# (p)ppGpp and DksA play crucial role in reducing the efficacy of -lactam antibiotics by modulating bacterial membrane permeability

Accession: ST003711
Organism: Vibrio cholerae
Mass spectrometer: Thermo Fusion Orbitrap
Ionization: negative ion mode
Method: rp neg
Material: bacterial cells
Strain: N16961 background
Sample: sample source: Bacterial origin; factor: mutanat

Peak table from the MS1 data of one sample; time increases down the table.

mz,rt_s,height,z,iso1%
240.911,3,2.6e4,-,-
141.912,3,1.7e4,-,-
188.895,7,1.3e4,-,-
170.884,7,7.3e3,-,-
157.931,7,3.7e3,-,-
90.994,10,6.4e3,-,-
249.942,10,4.3e3,-,-
174.865,10,4.2e3,-,-
464.802,10,3.4e3,-,-
557.812,12,4.7e3,-,-
196.944,12,4.4e3,-,-
191.855,14,2.1e4,-,-
405.864,14,3.9e3,-,-
491.824,14,3.7e3,-,-
173.118,14,3.3e3,-,-
149.024,14,3.3e3,-,-
91.234,14,3.1e3,-,-
135.031,14,3.1e3,-,-
428.871,14,2.8e3,-,-
260.920,14,2.8e3,-,-
207.976,16,6.0e3,-,-
194.989,16,4.8e3,-,-
439.837,16,4.0e3,-,-
204.937,16,3.7e3,-,-
268.874,16,3.4e3,-,-
318.895,16,2.8e3,-,-
474.834,17,1.0e4,-,-
114.019,17,5.7e3,-,-
289.890,17,4.7e3,-,-
137.035,17,4.5e3,-,-
392.834,17,4.3e3,-,-
327.907,17,3.5e3,-,-
117.928,19,3.4e4,-,-
188.861,19,6.1e3,-,-
193.932,19,5.1e3,-,-
177.040,19,5.1e3,-,-
161.884,19,5.1e3,-,-
163.882,19,4.6e3,-,-
384.862,19,4.5e3,-,-
462.878,19,4.2e3,-,-
